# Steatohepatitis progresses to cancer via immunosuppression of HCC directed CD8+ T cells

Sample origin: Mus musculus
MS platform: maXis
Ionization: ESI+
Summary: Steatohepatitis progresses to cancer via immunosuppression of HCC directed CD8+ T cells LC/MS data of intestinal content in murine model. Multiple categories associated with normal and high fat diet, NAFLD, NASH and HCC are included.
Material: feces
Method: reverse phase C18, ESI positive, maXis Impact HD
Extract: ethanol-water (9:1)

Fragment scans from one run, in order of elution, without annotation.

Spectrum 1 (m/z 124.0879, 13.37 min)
strong (>30%): 124.0877
medium (5-30%): 123.0917 124.0406
weak (<5%): 123.0529 123.9628

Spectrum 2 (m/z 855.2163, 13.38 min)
strong (>30%): 855.2115
medium (5-30%): 223.0644 300.0633 355.0670 356.0729 357.0721 359.0256 371.0989 372.1031 852.2443 853.2480
weak (<5%): 225.0711 270.9820 303.0653 429.0938 487.1220 850.2655 853.6817

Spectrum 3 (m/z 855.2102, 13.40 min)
strong (>30%): 855.2027
medium (5-30%): 297.0837 300.0614 301.0600 344.9718 355.0670 357.0679 359.0387 371.1033 372.1002 429.0921 445.1233 447.1215 852.2394 852.6404
weak (<5%): 356.0704 851.2615 851.5491

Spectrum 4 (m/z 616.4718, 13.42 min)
strong (>30%): 616.4715
medium (5-30%): 201.1165 216.1389 217.1464 362.1749
weak (<5%): 149.0936 188.0735 337.1694 390.2057 475.3046 488.3035 489.3225 516.3490 530.3650 604.4794 613.4848 613.5200 614.4891

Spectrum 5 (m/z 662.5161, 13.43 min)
strong (>30%): 248.1275 659.5187 662.5099
medium (5-30%): 325.1975 405.2170 438.7957 447.2776 454.9767 455.9049 523.4679 525.3453 574.3785 585.0679 644.4979 645.5099 646.5103 659.4615 660.5250

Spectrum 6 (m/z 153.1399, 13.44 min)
strong (>30%): 153.1404
weak (<5%): 126.0664

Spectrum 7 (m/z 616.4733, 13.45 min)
strong (>30%): 616.4728
medium (5-30%): 216.1409 217.1463
weak (<5%): 149.0970 150.0984 189.1288 201.1161 204.1037 301.2232 323.1445 337.1685 362.1721 363.1708 405.2270 447.2716 488.3196 558.4107 614.5268

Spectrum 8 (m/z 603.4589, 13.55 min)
strong (>30%): 603.4575
medium (5-30%): 212.9821 225.0911 229.1466 231.0213 239.0773 303.1547 306.3334 307.2648 339.2819 516.3486 536.9738 540.3875 565.4768 600.2762 600.4727 601.4741 601.5440

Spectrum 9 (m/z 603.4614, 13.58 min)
strong (>30%): 265.1758 603.4626
medium (5-30%): 157.1311 304.1330 600.4410 601.4863 601.5756
weak (<5%): 125.1298 136.1248 164.0401 204.1030 210.9894 215.1831 231.0030 348.1574 539.4385 600.3292 600.5845

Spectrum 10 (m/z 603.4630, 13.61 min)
strong (>30%): 603.4587
medium (5-30%): 225.0378 226.9522 265.1780 267.0931 435.2882 533.3963 600.5616 600.9245 601.4796 601.5518
weak (<5%): 137.1331 167.1656 210.9894 250.1756 314.2790 369.3388 586.5903

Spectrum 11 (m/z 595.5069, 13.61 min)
strong (>30%): 595.5045
medium (5-30%): 142.9390 266.8992 290.1877 310.3195 311.3194 340.3116 399.3968 427.2532 452.3823 511.2751 513.2817 538.5906 592.4837 592.5370 593.4868 593.5366 593.6075

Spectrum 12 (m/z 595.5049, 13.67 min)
strong (>30%): 595.5044
medium (5-30%): 511.2846 592.4897 593.4990
weak (<5%): 123.0972 142.9373 195.0656 213.2298 228.2171 294.2876 311.3264 340.2935 355.3297 368.3423 374.3474 448.5071 503.4727 592.4260

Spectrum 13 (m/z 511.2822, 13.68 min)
strong (>30%): 142.9396
medium (5-30%): 83.0845 85.1039 97.0997 116.0730 144.9430 151.0846 160.9352 169.0204 265.1140 473.5120 489.7874 491.4419 508.4405 508.5923 509.5400 509.5922 511.2790

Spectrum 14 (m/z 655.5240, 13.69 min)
strong (>30%): 653.5087 655.5278
medium (5-30%): 177.1237 234.1683 250.2433 263.1678 264.2772 274.8296 286.8582 346.2443 375.2534 438.2871 466.8076 585.4462 593.4824 638.6165 651.9456 652.5046

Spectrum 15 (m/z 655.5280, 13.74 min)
strong (>30%): 653.5113 655.5273
medium (5-30%): 109.9479 118.0861 179.1048 233.0839 236.1767 288.2842 305.2014 318.3091 346.2644 574.3809 638.5620 652.4948 653.4440
weak (<5%): 247.1667 290.1829 554.8735

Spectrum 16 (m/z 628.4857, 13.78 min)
strong (>30%): 216.1392 560.5013
medium (5-30%): 123.0551 201.1201 217.1432 324.0751 324.2086 339.2791 357.2249 561.5011 562.5107 569.5476 625.3885 625.5114 625.5499
weak (<5%): 91.9792 117.0719 610.6105

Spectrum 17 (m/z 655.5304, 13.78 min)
strong (>30%): 653.5106 655.5247
medium (5-30%): 275.1665 276.1738 290.1903 311.2887 346.2491 375.2474 589.5234 632.1212 642.4479 652.5114 653.4023 653.9616
weak (<5%): 137.1351 186.1239 190.1299 252.2623

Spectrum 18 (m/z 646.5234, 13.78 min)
strong (>30%): 216.1400 217.1451 429.3725
medium (5-30%): 88.9051 165.0927 172.0804 201.1176 218.1357 267.1867 277.1777 336.1462 349.1790 430.3726 633.5120 643.5612 644.5081 644.5675 646.5291

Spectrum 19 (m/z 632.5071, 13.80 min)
strong (>30%): 201.1166 216.1401 217.1451 415.3595 629.4727 630.4789 632.5027
medium (5-30%): 165.1009 187.1016 202.1288 217.1213 218.1478 324.2026 402.2744 415.3229 416.3660 561.5154 562.5067

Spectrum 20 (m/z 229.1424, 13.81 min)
strong (>30%): 229.1434
medium (5-30%): 92.9796 111.1174 146.0704 149.0789 160.0371 181.9795 182.8959 186.9887 204.1017 215.0901 227.2276
weak (<5%): 210.1932

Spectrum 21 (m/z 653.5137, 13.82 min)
strong (>30%): 653.5136
medium (5-30%): 247.1695 346.2523 651.5014
weak (<5%): 111.1015 162.9012 178.0622 179.1065 215.1434 261.1525 317.2068 546.3646 567.3959 633.6464 638.3823 643.1190 650.3806 651.9595

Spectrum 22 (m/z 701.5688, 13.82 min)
strong (>30%): 637.4816 701.5762
medium (5-30%): 184.0749 253.8482 285.0193 294.1668 403.3485 415.3015 438.1263 458.9915 463.2861 510.4998 519.1473 562.5189 631.4879 634.5658 698.5358 699.2649

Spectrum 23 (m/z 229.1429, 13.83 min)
strong (>30%): 229.1429
medium (5-30%): 119.9727 149.0686 163.9715 186.9804 187.9853 188.9807 211.1273

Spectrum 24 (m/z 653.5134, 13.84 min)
strong (>30%): 653.5144
medium (5-30%): 177.1226 375.2891 561.3655 586.5254 610.4972 651.4932
weak (<5%): 146.9184 171.1163 180.1175 187.1089 220.1460 271.2024 287.6912 311.7161 615.5105 650.5399 650.5911

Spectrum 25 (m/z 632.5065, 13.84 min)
strong (>30%): 216.1396 217.1421 415.3572 561.4990 629.4750 629.5078 630.4833 632.5027
medium (5-30%): 151.0750 186.0864 188.1066 201.1185 203.1249 204.1380 216.0932 324.1997 416.3671 616.4662

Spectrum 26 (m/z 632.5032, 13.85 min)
strong (>30%): 201.1171 216.1396 217.1488 415.3511 629.4852 632.5004
medium (5-30%): 151.0762 172.0778 202.1234 267.1321 307.2632 366.2058 416.3701 561.5014 629.4286 629.5905 630.4876 630.5593

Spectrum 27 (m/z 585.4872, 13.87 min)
strong (>30%): 585.4860
medium (5-30%): 306.8141 538.4667 583.4613
weak (<5%): 139.1527 241.2540 242.2207 263.1603 313.2625 326.3103 348.2618 398.2442 400.3525 403.3525 442.3484 511.2892 513.3021 567.5695

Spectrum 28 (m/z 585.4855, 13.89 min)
strong (>30%): 585.4902
medium (5-30%): 121.1034 153.1654 241.2538 293.2398 333.2741 416.3420 538.4564 583.3085 583.3673 583.4774
weak (<5%): 83.0848 109.1004 125.1336 206.1812 492.5478 527.4676 583.5266

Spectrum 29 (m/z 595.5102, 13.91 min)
strong (>30%): 595.5052
medium (5-30%): 142.9397 164.9216 264.2616 292.3010 423.6577 511.2925 529.2760 576.5583 577.5775 593.3263
weak (<5%): 236.2411 247.2461 280.2403 329.8483 511.7388 578.3776 593.5540

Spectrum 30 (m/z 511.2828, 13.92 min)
strong (>30%): 142.9391 508.5844
medium (5-30%): 100.0730 125.0885 155.1545 159.0768 160.9494 243.0834 279.1245 283.1353 308.8128 326.1559 413.2269 473.1782 507.2695 509.3776 509.5592 509.5883

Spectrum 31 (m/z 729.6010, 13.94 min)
strong (>30%): 663.5007 729.5993
medium (5-30%): 214.1419 277.1776 337.2345 337.2740 587.4532 662.4528 664.5035 726.5834 727.4611 727.6002
weak (<5%): 115.0789 183.1737 346.2762 430.4530 665.4876 699.0082

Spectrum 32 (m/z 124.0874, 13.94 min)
strong (>30%): 124.0879
weak (<5%): 107.0611

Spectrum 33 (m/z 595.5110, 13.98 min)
strong (>30%): 595.5080
medium (5-30%): 142.9389 195.0721 236.2445 243.1280 264.2705 292.2955 298.2838 511.2821 512.2824 513.3159 576.5812 577.5718 579.5623 593.4622
weak (<5%): 124.0387 483.3288 529.2780

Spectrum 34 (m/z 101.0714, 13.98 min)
strong (>30%): 101.0695
medium (5-30%): 82.0660

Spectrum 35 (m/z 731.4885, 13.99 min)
strong (>30%): 663.4962 664.5046 729.6079
medium (5-30%): 90.9767 101.0732 224.1696 264.1019 277.1772 467.3041 470.3178 547.3632 557.3698 616.4050 624.7567 665.5054 728.6069 729.1541 729.4739

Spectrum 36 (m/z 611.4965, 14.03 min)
strong (>30%): 611.5046
medium (5-30%): 95.0821 141.0967 205.0896 208.1737 257.0616 296.2432 332.2633 373.0868 423.3887 536.6808 608.4227 608.4650 608.9049 609.3410 609.4858
weak (<5%): 191.1727 218.1165

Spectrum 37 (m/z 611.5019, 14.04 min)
strong (>30%): 611.4974
medium (5-30%): 331.2690 609.4783
weak (<5%): 91.0542 140.0688 153.1848 157.0997 223.1298 258.2736 270.1767 289.2881 300.2847 301.2079 314.2837 328.0976 340.2835 357.3083 522.2288

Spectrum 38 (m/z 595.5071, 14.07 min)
strong (>30%): 595.5112
medium (5-30%): 82.0647 113.0753 142.9377 144.9358 165.1679 195.0348 236.2363 263.2338 286.3197 332.2002 339.1925 503.1939 511.2841 576.5401 580.2570 592.4702 592.5136

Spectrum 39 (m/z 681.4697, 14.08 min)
strong (>30%): 613.4813 614.4875 679.5490
medium (5-30%): 310.3323 363.8766 611.5172 615.4803 664.6237 678.5558
weak (<5%): 206.1214 273.2667 339.2591 496.8336 634.4103 646.5994 647.5276 665.6387 679.4745

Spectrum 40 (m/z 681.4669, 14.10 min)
strong (>30%): 613.4822
medium (5-30%): 614.4854 615.4930 678.5178 679.5408
weak (<5%): 368.2466 447.2905

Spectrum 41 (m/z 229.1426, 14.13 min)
strong (>30%): 229.1432
medium (5-30%): 145.9561 163.9669 182.9723 186.9865 189.0884 189.1052 204.1065 210.0946
weak (<5%): 213.1513

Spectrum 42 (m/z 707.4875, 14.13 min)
strong (>30%): 639.4946 640.4978
medium (5-30%): 126.0056 184.0735 615.4451 641.4841 704.5172 704.5620 704.6204 705.5559 705.5963
weak (<5%): 104.1102 108.0869 261.1916 389.1727 641.7589 700.9355 703.5591

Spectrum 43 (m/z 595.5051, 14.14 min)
strong (>30%): 595.5126
medium (5-30%): 101.0711 211.2148 253.2488 273.2714 282.3209 292.3005 311.2601 313.2702 507.5668 558.5341 576.7346 577.4847 592.3994 592.4527 592.5260 593.1656 593.5098

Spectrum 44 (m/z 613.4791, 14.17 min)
strong (>30%): 611.5066
medium (5-30%): 83.0866 137.1349 216.1465 243.0251 295.1355 331.2731 332.2649 359.2608 369.3552 379.2956 476.4207 545.4565 610.4853 610.5197 610.5716 611.5898 611.8422

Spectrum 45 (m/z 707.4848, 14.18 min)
strong (>30%): 639.4990 640.5005
medium (5-30%): 641.5035 703.5697 704.5818 705.4895 705.5894 705.6514
weak (<5%): 111.1162 215.1795 335.2357 396.9206 415.9356 431.3303 453.4166 473.9890 578.8430 682.0652

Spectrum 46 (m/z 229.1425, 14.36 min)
strong (>30%): 229.1413
medium (5-30%): 159.9666 162.9986 181.9819 211.0927
weak (<5%): 160.9680

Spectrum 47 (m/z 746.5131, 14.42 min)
strong (>30%): 746.5192
medium (5-30%): 101.1002 109.1050 120.9679 164.0097 205.1573 264.2046 279.2679 342.2259 385.2686 601.5327 686.8313 703.4691 743.5025 743.5951 743.9339 744.6269
weak (<5%): 144.0892

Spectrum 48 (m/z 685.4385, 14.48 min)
strong (>30%): 685.4380
medium (5-30%): 682.6403
weak (<5%): 101.0700 262.2497 280.2609 305.8755 331.2942 486.3341 664.6351 665.4597 666.6344 670.9513 673.0602 679.9310 683.4883 683.5531 683.5886 683.6284

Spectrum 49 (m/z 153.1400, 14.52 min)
strong (>30%): 153.1399
medium (5-30%): 111.0712

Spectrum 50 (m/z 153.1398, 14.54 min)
strong (>30%): 153.1414
weak (<5%): 91.0559

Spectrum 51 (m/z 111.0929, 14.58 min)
strong (>30%): 111.0907
medium (5-30%): 79.0500 92.0486

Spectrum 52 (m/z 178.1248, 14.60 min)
strong (>30%): 178.1232
medium (5-30%): 91.0554 124.0912 148.0903
weak (<5%): 150.0651

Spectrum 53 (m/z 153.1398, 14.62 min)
strong (>30%): 153.1407
weak (<5%): 110.0841 112.0854 113.1171

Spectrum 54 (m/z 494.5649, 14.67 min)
strong (>30%): 494.5644
medium (5-30%): 158.9639 226.9506
weak (<5%): 90.9756 148.8483 184.0733 184.8856 217.0192 219.9739 243.2904 288.9188 362.8844 362.9431 378.8138 453.2582 467.8241 492.8003

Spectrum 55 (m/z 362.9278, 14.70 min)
strong (>30%): 90.9756 158.9659 226.9531
medium (5-30%): 176.9743 212.9056 226.8932 227.9555 240.2363 252.8787 299.9121 361.1875
weak (<5%): 239.2262 240.0921 320.9040 338.8557

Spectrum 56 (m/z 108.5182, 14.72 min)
strong (>30%): 80.0503 97.0092 98.0116

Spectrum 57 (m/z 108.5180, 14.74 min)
strong (>30%): 98.0136 106.0154
medium (5-30%): 89.0018 103.9556

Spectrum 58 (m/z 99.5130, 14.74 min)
strong (>30%): 97.0109
medium (5-30%): 74.9357 78.9991 87.0060 88.0041 97.1048 98.0089
weak (<5%): 90.9482 96.0081

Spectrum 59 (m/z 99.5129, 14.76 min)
strong (>30%): 97.0107
medium (5-30%): 74.9367 87.0034 88.0039 96.0085 98.0076
weak (<5%): 86.9255 88.0424 92.0861 96.9738

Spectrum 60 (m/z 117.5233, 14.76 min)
strong (>30%): 76.9330 85.9453 94.9426
medium (5-30%): 96.9396 103.9597 104.9396 115.9682

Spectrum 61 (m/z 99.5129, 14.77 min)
strong (>30%): 97.0098
medium (5-30%): 74.9391 87.0046 88.0050 88.0239 89.0033 91.0415 96.0092

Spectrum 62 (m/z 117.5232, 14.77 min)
strong (>30%): 74.9379 76.9344 94.9432 97.9510 99.9494 103.9585

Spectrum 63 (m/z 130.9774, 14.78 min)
strong (>30%): 97.0097 103.9576 106.0142 113.9526 115.9673 119.0150 119.9727 120.0290 120.9674 121.9676
medium (5-30%): 86.0890

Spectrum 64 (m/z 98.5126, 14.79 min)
strong (>30%): 87.0057 96.0093
medium (5-30%): 87.0646 97.0108

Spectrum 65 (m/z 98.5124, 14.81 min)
strong (>30%): 87.0037 96.0095
medium (5-30%): 95.0123 97.0111
weak (<5%): 86.9828

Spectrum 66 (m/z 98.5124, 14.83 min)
strong (>30%): 87.0049 96.0092 97.0100
medium (5-30%): 88.0026
weak (<5%): 88.0237 90.9467 95.0107

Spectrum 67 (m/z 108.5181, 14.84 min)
strong (>30%): 86.0070 87.0047 96.0105 98.0134
medium (5-30%): 77.9992 85.9420 87.1090 88.9668 89.0067 95.0128 97.0125 102.9411 104.0180 106.0148 107.0173
weak (<5%): 94.0113 94.9833

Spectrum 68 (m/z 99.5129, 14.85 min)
strong (>30%): 87.0047 96.0105 97.0105
medium (5-30%): 88.0044 98.0075
weak (<5%): 78.9995 89.0022

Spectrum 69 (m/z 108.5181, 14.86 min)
strong (>30%): 86.0066 87.0043 95.0123 96.0091 98.0144
medium (5-30%): 78.0006 97.0108 104.0172 105.0142 106.0148 107.0168
weak (<5%): 77.9678 79.0003 86.1227 88.0061 95.9301 99.0141 101.0116

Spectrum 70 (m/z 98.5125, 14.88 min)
strong (>30%): 87.0046 96.0097
medium (5-30%): 95.0116 97.0103
weak (<5%): 77.9997 86.0077

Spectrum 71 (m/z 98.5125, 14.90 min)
strong (>30%): 87.0045 96.0098
medium (5-30%): 77.9990 90.9486 95.0113
weak (<5%): 86.0071 97.0115

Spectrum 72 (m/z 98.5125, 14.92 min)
strong (>30%): 87.0046 96.0097
medium (5-30%): 95.0129
weak (<5%): 86.0072 90.9472

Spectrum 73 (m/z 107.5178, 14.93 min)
strong (>30%): 86.0090 87.0064 95.0113
medium (5-30%): 88.9519 93.0210 104.0206

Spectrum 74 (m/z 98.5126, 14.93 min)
strong (>30%): 87.0043 96.0098
medium (5-30%): 95.0131
weak (<5%): 77.9990 86.0068
